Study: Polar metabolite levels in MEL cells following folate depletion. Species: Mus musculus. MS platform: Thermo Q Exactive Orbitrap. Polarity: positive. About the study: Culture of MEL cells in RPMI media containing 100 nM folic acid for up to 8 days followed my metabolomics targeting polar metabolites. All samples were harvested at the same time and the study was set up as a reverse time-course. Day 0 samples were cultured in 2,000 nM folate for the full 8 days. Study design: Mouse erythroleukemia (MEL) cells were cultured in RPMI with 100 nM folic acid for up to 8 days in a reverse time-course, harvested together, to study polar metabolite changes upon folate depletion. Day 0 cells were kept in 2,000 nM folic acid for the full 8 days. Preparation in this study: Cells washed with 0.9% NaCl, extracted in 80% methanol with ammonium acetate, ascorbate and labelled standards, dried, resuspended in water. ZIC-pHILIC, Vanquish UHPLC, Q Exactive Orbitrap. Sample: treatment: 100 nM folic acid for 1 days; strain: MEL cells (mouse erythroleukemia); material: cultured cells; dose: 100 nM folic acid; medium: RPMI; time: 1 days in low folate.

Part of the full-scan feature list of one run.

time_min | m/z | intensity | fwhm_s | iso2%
9.12 | 184.181 | 5.5e5 | 36 | -
9.12 | 232.042 | 4.3e5 | 11 | -
9.12 | 370.052 | 4.0e5 | 11 | -
9.12 | 190.107 | 3.8e5 | 23 | -
9.12 | 276.195 | 3.8e5 | 25 | -
9.12 | 378.150 | 3.4e5 | 15 | -
9.12 | 114.091 | 2.6e5 | 27 | -
9.12 | 302.071 | 2.2e5 | 13 | -
9.12 | 350.074 | 1.9e5 | 11 | -
9.12 | 307.026 | 1.4e5 | 8 | -
9.12 | 231.097 | 1.3e5 | 16 | -
9.12 | 168.138 | 1.2e5 | 9 | -
9.12 | 391.101 | 8.7e4 | 9 | -
9.12 | 335.094 | 8.2e4 | 9 | -
9.12 | 427.389 | 7.9e4 | 7 | -
9.12 | 340.153 | 7.7e4 | 5 | -
9.12 | 328.186 | 7.2e4 | 5 | -
9.12 | 428.275 | 7.1e4 | 14 | -
9.12 | 313.175 | 7.0e4 | 9 | -
9.12 | 321.106 | 6.0e4 | 7 | -
9.12 | 452.394 | 5.6e4 | 5 | -
9.14 | 376.128 | 6.3e5 | 13 | -
9.16 | 203.053 | 7.5e5 | 16 | -
9.16 | 214.032 | 4.8e5 | 9 | -
9.16 | 206.048 | 2.1e5 | 11 | -
9.16 | 436.342 | 1.7e5 | 20 | -
9.16 | 190.035 | 1.5e5 | 18 | -
9.16 | 431.384 | 1.2e5 | 18 | -
9.16 | 139.018 | 1.1e5 | 11 | -
9.16 | 258.079 | 1.0e5 | 5 | -
9.16 | 390.114 | 1.0e5 | 9 | -
9.16 | 384.403 | 8.3e4 | 14 | -
9.16 | 386.146 | 8.2e4 | 11 | -
9.16 | 383.116 | 6.7e4 | 7 | -
9.16 | 460.240 | 6.1e4 | 9 | -
9.16 | 432.238 | 5.8e4 | 9 | -
9.16 | 259.238 | 5.7e4 | 5 | -
9.16 | 358.047 | 5.4e4 | 5 | -
9.16 | 311.269 | 5.3e4 | 7 | -
9.16 | 256.175 | 5.3e4 | 7 | -
